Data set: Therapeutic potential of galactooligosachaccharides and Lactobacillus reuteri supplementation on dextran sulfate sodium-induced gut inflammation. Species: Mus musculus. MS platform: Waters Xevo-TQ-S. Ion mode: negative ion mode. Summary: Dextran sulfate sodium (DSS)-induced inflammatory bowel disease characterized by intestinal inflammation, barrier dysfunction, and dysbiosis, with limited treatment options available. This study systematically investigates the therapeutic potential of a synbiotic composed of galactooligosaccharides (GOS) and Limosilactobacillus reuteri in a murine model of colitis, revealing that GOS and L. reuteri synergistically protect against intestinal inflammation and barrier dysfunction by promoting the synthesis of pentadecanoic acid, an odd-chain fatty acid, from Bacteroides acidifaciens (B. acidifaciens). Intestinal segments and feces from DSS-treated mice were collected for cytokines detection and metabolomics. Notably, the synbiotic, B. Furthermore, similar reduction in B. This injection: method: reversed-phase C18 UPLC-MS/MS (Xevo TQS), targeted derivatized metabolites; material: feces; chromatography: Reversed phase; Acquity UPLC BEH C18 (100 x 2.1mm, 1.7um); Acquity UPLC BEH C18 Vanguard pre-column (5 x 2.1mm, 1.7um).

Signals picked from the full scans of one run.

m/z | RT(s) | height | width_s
540.000 | 533 | 2.1e5 | 4
264.100 | 533 | 3.8e4 | 2
502.100 | 534 | 9.0e3 | 2
357.400 | 535 | 1.1e4 | 2
528.000 | 537 | 6.0e3 | 2
526.080 | 537 | 4.6e4 | 3
599.000 | 537 | 8.9e3 | 1
281.100 | 538 | 4.8e3 | 1
357.400 | 539 | 6.0e3 | 1
542.200 | 540 | 4.0e7 | 3
528.000 | 541 | 8.6e3 | 2
526.080 | 542 | 4.1e3 | 2
278.100 | 543 | 2.6e5 | 4
357.400 | 543 | 4.5e3 | 2
540.000 | 543 | 2.2e5 | 5
264.100 | 543 | 7.9e4 | 3
599.000 | 544 | 7.4e3 | 2
547.200 | 544 | 7.8e4 | 4
526.080 | 547 | 5.6e3 | 1
528.000 | 549 | 1.9e4 | 2
281.100 | 549 | 7.7e3 | 1
526.080 | 549 | 5.4e3 | 1
357.400 | 549 | 5.2e3 | 3
547.200 | 551 | 8.1e3 | 2
540.000 | 551 | 5.8e5 | 4
542.200 | 552 | 1.2e7 | 3
498.100 | 552 | 2.0e4 | 3
526.080 | 552 | 6.2e3 | 1
264.100 | 552 | 3.2e4 | 3
278.100 | 552 | 2.5e4 | 3
528.000 | 553 | 7.6e3 | 1
526.080 | 555 | 3.1e3 | 2
550.100 | 558 | 5.5e6 | 3
264.100 | 559 | 9.6e3 | 2
526.080 | 559 | 2.7e3 | 3
278.100 | 560 | 1.8e4 | 3
264.100 | 562 | 1.4e4 | 1
526.080 | 563 | 6.9e3 | 1
550.100 | 564 | 1.0e7 | 3
547.200 | 566 | 9.8e2 | 2
278.100 | 567 | 8.8e3 | 1
357.400 | 568 | 2.9e3 | 2
278.100 | 569 | 5.6e3 | 1
540.000 | 570 | 1.4e6 | 3
264.100 | 571 | 1.6e5 | 3
583.000 | 572 | 9.4e3 | 2
526.080 | 572 | 5.8e5 | 3
528.000 | 572 | 4.6e5 | 4
278.100 | 572 | 7.7e3 | 1
564.100 | 574 | 1.0e4 | 2
542.200 | 575 | 1.4e5 | 4
278.100 | 575 | 9.0e3 | 2
357.400 | 578 | 4.5e5 | 3
281.100 | 578 | 2.8e3 | 2
360.400 | 579 | 1.6e3 | 2
540.000 | 580 | 7.2e4 | 4
526.080 | 581 | 2.1e5 | 4
528.000 | 582 | 9.9e3 | 2
564.100 | 583 | 9.2e3 | 4
264.100 | 585 | 1.5e4 | 2
550.100 | 586 | 1.6e4 | 2
542.200 | 587 | 4.7e5 | 3
603.000 | 587 | 1.6e6 | 3
663.270 | 588 | 5.9e3 | 1
357.400 | 588 | 1.2e4 | 1
281.100 | 589 | 9.8e5 | 3
278.100 | 589 | 4.5e5 | 5
264.100 | 589 | 1.5e4 | 2
526.080 | 590 | 1.4e6 | 3
528.000 | 591 | 1.1e5 | 2
550.100 | 592 | 5.5e3 | 2
540.000 | 593 | 6.0e4 | 6
547.200 | 593 | 7.5e3 | 2
498.100 | 593 | 2.5e3 | 2
264.100 | 594 | 1.1e4 | 2
550.100 | 594 | 8.0e3 | 2
360.400 | 595 | 5.0e3 | 1
542.200 | 596 | 1.8e6 | 3
357.400 | 597 | 7.8e5 | 4
550.100 | 598 | 9.8e3 | 2
603.000 | 598 | 3.5e3 | 1
564.100 | 599 | 4.9e3 | 1
264.100 | 600 | 5.3e3 | 3
528.000 | 601 | 2.1e4 | 2
550.100 | 601 | 1.5e4 | 2
526.080 | 601 | 2.9e5 | 3
583.000 | 602 | 1.4e4 | 2
550.100 | 603 | 4.8e3 | 2
281.100 | 604 | 3.8e4 | 2
599.000 | 605 | 8.5e2 | 2
